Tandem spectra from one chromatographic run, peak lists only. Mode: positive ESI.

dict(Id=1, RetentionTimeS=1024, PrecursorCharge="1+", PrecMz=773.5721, ms2=[(55.030, 10), (85.947, 13), (85.952, 50), (86.064, 29), (211.233, 5), (249.238, 5), (494.266, 54), (495.202, 10), (495.275, 209), (496.277, 56), (518.625, 5), (687.559, 6), (723.886, 7), (773.572, 1000)])

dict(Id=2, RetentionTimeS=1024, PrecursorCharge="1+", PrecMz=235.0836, ms2=[(56.943, 146), (57.936, 262), (72.938, 182), (74.938, 527), (84.959, 161), (92.949, 175), (102.969, 1000), (104.965, 289), (104.985, 308), (114.969, 163), (116.985, 254), (117.956, 156), (132.979, 647), (150.990, 216)])

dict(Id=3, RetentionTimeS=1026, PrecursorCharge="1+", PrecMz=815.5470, ms2=[(355.070, 39), (475.213, 57), (536.242, 429), (537.250, 1000), (538.253, 258), (815.547, 265)])

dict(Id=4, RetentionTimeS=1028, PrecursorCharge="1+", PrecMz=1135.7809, ms2=[(91.950, 7), (523.271, 10), (537.252, 5), (549.254, 7), (567.260, 15), (827.547, 138), (828.549, 38), (845.556, 49), (846.563, 16), (857.481, 27), (858.476, 6), (1135.781, 1000)])

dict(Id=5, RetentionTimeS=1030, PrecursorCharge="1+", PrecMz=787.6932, ms2=[(88.025, 13), (100.129, 14), (161.839, 15), (180.196, 14), (226.952, 21), (245.798, 15), (363.321, 66), (364.329, 19), (447.360, 357), (448.363, 91), (509.292, 42), (769.678, 53), (770.692, 40), (787.699, 1000)])

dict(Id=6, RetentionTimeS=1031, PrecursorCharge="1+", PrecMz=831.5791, ms2=[(473.418, 6), (540.749, 6), (552.273, 127), (553.280, 277), (553.367, 12), (554.284, 84), (723.787, 7), (831.577, 1000)])

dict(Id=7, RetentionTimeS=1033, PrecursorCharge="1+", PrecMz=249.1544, ms2=[(68.983, 181), (69.984, 23), (86.993, 475), (87.994, 61), (105.004, 1000), (106.004, 131), (123.014, 262), (124.015, 36), (147.050, 205), (148.051, 33), (165.061, 77), (189.097, 21)])

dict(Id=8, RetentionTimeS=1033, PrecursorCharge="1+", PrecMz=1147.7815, ms2=[(237.079, 26), (355.071, 8), (371.103, 6), (591.261, 61), (592.262, 12), (868.477, 16), (869.476, 133), (870.478, 39), (892.543, 15), (893.552, 8), (1114.277, 6), (1147.780, 1000)])

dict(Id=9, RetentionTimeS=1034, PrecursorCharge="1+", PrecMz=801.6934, ms2=[(83.087, 7), (89.071, 10), (89.077, 47), (97.102, 5), (109.101, 6), (523.472, 88), (524.476, 25), (545.454, 156), (546.459, 46), (551.505, 35), (552.508, 8), (573.486, 78), (574.490, 28), (801.694, 1000)])

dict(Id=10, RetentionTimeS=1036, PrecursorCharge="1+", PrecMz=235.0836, ms2=[(56.943, 139), (57.936, 274), (72.938, 182), (72.959, 157), (74.938, 510), (84.959, 159), (92.949, 182), (102.969, 1000), (104.965, 264), (104.985, 291), (114.969, 188), (116.985, 231), (132.979, 592), (150.990, 242)])

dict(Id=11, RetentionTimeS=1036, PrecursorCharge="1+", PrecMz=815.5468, ms2=[(475.212, 58), (519.237, 27), (536.242, 419), (537.249, 1000), (538.252, 241), (815.546, 253)])

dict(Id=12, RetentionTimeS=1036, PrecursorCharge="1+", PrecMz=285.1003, ms2=[(60.939, 166), (77.942, 193), (91.941, 157), (93.936, 821), (94.944, 538), (104.965, 188), (111.947, 160), (116.985, 148), (118.980, 1000), (134.975, 612), (136.990, 278), (140.949, 154), (152.985, 331), (161.027, 175)])

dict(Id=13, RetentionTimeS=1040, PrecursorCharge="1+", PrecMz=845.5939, ms2=[(63.033, 10), (80.949, 7), (93.948, 11), (93.955, 49), (94.060, 7), (94.066, 29), (549.217, 11), (550.217, 5), (566.291, 108), (567.297, 230), (568.301, 58), (785.674, 20), (786.680, 10), (845.592, 1000)])

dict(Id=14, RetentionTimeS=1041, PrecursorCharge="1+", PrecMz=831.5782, ms2=[(151.842, 5), (366.264, 5), (552.273, 116), (553.281, 269), (554.284, 69), (831.577, 1000)])

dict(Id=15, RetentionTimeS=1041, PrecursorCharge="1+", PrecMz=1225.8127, ms2=[(565.205, 26), (609.196, 193), (610.196, 36), (651.207, 26), (668.208, 124), (669.215, 88), (902.516, 27), (903.520, 51), (946.506, 1000), (947.510, 591), (948.515, 81), (1225.804, 579)])

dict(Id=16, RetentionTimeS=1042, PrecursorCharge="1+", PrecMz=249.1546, ms2=[(68.983, 140), (86.993, 416), (87.994, 53), (105.004, 1000), (106.004, 129), (123.014, 282), (124.015, 35), (129.040, 20), (147.050, 240), (148.051, 34), (165.061, 95), (189.097, 29)])

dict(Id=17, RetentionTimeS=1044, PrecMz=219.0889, ms2=[(55.946, 92), (57.936, 230), (72.938, 39), (74.938, 58), (88.953, 38), (99.936, 62), (114.969, 288), (116.985, 1000), (117.946, 153), (132.979, 184), (134.995, 206), (135.956, 110), (157.016, 73), (159.031, 211)])

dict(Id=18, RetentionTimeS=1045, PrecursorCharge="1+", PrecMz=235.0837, ms2=[(57.936, 287), (70.959, 145), (72.938, 190), (72.959, 143), (74.938, 502), (84.959, 191), (92.949, 172), (102.969, 1000), (104.965, 271), (104.985, 274), (114.969, 163), (116.985, 252), (132.979, 645), (150.990, 248)])

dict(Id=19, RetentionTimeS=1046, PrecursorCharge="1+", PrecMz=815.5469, ms2=[(299.061, 33), (355.070, 68), (475.212, 59), (519.240, 28), (536.242, 416), (537.249, 1000), (538.253, 251), (815.546, 316)])

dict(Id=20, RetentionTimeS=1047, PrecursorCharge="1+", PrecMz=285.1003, ms2=[(60.939, 162), (77.942, 195), (91.941, 156), (93.936, 791), (94.944, 542), (104.965, 183), (111.947, 147), (116.985, 160), (118.980, 1000), (134.975, 601), (136.991, 276), (140.949, 139), (152.985, 330), (161.027, 206)])

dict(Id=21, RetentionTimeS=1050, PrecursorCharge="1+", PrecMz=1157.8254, ms2=[(91.948, 12), (549.250, 25), (827.546, 191), (828.548, 58), (851.530, 7), (878.521, 6), (879.521, 35), (880.520, 11), (919.590, 8), (1157.823, 1000)])

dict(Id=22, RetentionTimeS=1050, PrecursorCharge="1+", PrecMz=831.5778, ms2=[(549.484, 6), (551.266, 8), (551.504, 7), (552.273, 134), (553.281, 268), (553.367, 11), (554.284, 68), (575.505, 8), (671.581, 6), (723.828, 7), (799.543, 6), (831.577, 1000)])

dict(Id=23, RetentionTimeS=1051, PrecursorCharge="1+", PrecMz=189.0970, ms2=[(55.055, 84), (56.050, 73), (68.983, 180), (86.993, 447), (87.994, 41), (91.055, 48), (105.004, 1000), (105.070, 51), (106.004, 148), (123.014, 222), (144.081, 36), (145.089, 55), (147.050, 177), (165.061, 65)])

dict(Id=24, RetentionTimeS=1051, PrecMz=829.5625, ms2=[(549.263, 5), (550.255, 10), (551.265, 163), (552.269, 40), (572.473, 8), (573.481, 5), (575.420, 9), (690.393, 6), (829.563, 1000)])

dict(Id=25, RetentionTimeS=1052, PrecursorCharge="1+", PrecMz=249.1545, ms2=[(68.983, 139), (69.984, 20), (86.993, 385), (87.994, 46), (105.004, 1000), (106.004, 136), (123.014, 301), (124.015, 36), (147.050, 249), (148.051, 31), (165.061, 94), (189.097, 31)])

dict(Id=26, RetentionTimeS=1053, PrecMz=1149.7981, ms2=[(127.856, 7), (127.867, 25), (237.079, 8), (591.260, 60), (592.264, 9), (869.557, 33), (870.522, 14), (871.500, 122), (872.504, 35), (1142.759, 8), (1149.794, 1000)])

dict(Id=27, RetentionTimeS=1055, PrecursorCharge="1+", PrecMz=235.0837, ms2=[(57.936, 305), (70.959, 155), (72.938, 198), (74.938, 523), (84.959, 184), (92.949, 164), (102.969, 1000), (104.965, 301), (104.985, 318), (114.969, 176), (116.985, 274), (117.956, 152), (132.979, 653), (150.990, 242)])

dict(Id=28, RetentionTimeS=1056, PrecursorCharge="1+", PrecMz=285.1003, ms2=[(60.939, 156), (77.942, 184), (91.941, 161), (93.936, 741), (94.944, 522), (104.965, 172), (111.947, 148), (116.985, 141), (118.980, 1000), (134.975, 568), (136.991, 270), (140.949, 140), (152.985, 321), (161.027, 188)])

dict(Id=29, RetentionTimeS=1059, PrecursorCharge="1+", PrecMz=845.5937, ms2=[(63.032, 9), (93.948, 10), (93.955, 47), (94.060, 8), (94.066, 28), (505.256, 7), (523.271, 12), (566.293, 103), (567.299, 210), (568.302, 38), (723.841, 6), (773.573, 6), (801.564, 18), (845.592, 1000)])

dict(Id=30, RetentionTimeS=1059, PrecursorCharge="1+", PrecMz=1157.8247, ms2=[(91.948, 14), (549.250, 23), (827.546, 227), (828.550, 71), (851.528, 10), (878.507, 6), (879.524, 37), (880.526, 11), (919.590, 5), (1157.823, 1000)])

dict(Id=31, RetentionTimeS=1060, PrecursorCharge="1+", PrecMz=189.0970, ms2=[(55.055, 83), (56.051, 84), (68.983, 201), (86.993, 460), (87.995, 42), (91.055, 43), (105.004, 1000), (106.005, 156), (123.014, 245), (124.015, 55), (145.089, 37), (147.050, 235), (148.051, 51), (165.061, 68)])

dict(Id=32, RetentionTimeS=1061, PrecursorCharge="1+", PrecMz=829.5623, ms2=[(90.977, 18), (461.709, 5), (463.769, 5), (551.266, 203), (552.268, 58), (829.562, 1000)])

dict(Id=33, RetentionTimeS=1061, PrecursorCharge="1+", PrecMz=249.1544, ms2=[(68.983, 137), (86.993, 405), (87.994, 53), (105.004, 1000), (106.004, 128), (123.014, 301), (124.015, 37), (147.050, 224), (148.051, 40), (165.061, 97), (189.097, 28)])

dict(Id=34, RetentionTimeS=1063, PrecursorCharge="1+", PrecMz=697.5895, ms2=[(147.117, 24), (161.133, 20), (301.214, 1000), (302.217, 163), (311.294, 27), (397.381, 49), (629.370, 24), (697.589, 755)])

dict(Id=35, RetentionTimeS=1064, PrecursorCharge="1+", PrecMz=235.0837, ms2=[(57.936, 287), (70.959, 162), (72.938, 183), (72.959, 139), (74.938, 519), (84.959, 175), (92.949, 172), (102.969, 1000), (104.965, 302), (104.985, 283), (114.969, 200), (116.985, 277), (132.979, 598), (150.990, 220)])

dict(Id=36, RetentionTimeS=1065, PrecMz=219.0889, ms2=[(55.946, 76), (57.936, 221), (74.938, 51), (75.946, 42), (82.946, 38), (99.936, 48), (114.969, 290), (116.985, 1000), (117.946, 128), (132.979, 198), (134.995, 230), (135.956, 115), (157.016, 83), (159.031, 234)])

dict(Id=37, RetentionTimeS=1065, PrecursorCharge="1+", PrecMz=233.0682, ms2=[(57.936, 287), (70.959, 79), (72.959, 143), (73.029, 214), (74.938, 167), (75.946, 98), (84.959, 177), (102.969, 1000), (104.985, 271), (116.985, 126), (117.956, 169), (132.979, 409), (145.016, 115), (150.990, 145)])

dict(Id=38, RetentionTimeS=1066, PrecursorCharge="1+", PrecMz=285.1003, ms2=[(60.939, 155), (77.942, 187), (91.941, 158), (93.936, 806), (94.944, 519), (104.965, 192), (111.947, 168), (116.985, 155), (118.980, 1000), (134.975, 585), (136.990, 286), (140.949, 160), (152.985, 337), (161.027, 200)])

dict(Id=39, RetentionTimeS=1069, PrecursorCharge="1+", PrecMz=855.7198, ms2=[(90.977, 21), (94.970, 10), (95.073, 11), (95.080, 46), (226.951, 7), (301.214, 40), (575.422, 7), (577.497, 24), (578.501, 7), (597.485, 7), (598.487, 20), (599.489, 7), (723.891, 6), (855.721, 1000)])

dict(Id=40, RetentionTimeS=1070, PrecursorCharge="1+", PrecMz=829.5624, ms2=[(90.977, 10), (550.259, 6), (551.266, 173), (552.269, 51), (573.485, 5), (691.397, 9), (723.803, 7), (829.562, 1000)])

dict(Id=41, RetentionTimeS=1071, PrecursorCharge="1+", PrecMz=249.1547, ms2=[(68.983, 143), (86.993, 415), (87.994, 53), (105.004, 1000), (106.004, 137), (123.014, 271), (124.015, 43), (129.040, 20), (147.050, 219), (148.051, 35), (165.061, 82), (189.097, 26)])

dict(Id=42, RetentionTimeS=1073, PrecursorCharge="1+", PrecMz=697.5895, ms2=[(147.117, 21), (161.132, 27), (301.214, 1000), (302.217, 154), (397.384, 53), (697.589, 667)])

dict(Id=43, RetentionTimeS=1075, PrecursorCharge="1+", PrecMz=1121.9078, ms2=[(1120.902, 105), (1121.910, 1000), (1122.138, 15), (1122.287, 12)])

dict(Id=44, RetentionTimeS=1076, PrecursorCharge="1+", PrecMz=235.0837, ms2=[(57.936, 305), (70.959, 166), (72.938, 165), (74.938, 487), (84.959, 168), (92.949, 204), (102.969, 1000), (104.965, 300), (104.985, 310), (114.969, 198), (116.985, 269), (117.956, 150), (132.979, 599), (150.990, 237)])

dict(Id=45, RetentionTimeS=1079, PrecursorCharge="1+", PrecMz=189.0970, ms2=[(55.055, 50), (56.050, 44), (57.936, 30), (68.983, 264), (79.055, 30), (86.993, 568), (87.994, 64), (91.055, 29), (105.004, 1000), (106.005, 141), (123.014, 190), (145.088, 40), (147.050, 202), (165.061, 45)])

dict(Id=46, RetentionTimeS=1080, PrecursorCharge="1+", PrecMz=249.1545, ms2=[(68.983, 170), (69.984, 25), (86.993, 483), (87.994, 62), (105.004, 1000), (106.004, 139), (123.014, 230), (124.015, 35), (129.040, 23), (147.050, 206), (148.051, 31), (165.061, 71), (189.097, 24)])

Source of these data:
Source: Desmonostoc muscorum
Acquired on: Q Exactive Focus
Preparation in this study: SPE fractionation with n-hexane, ethyl acetate and methanol; analysed on a Q Exactive Focus.
Study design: Solid-phase extraction fractions of increasing polarity (n-hexane, ethyl acetate, methanol) from the cyanobacterium Desmonostoc muscorum LEGE 12446 were analysed by LC-MS/MS for natural products.
Material: cyanobacterial biomass extract
Method: Q Exactive Focus
Strain: LEGE 12446
Project: Desmonostoc muscorum LEGE 12446
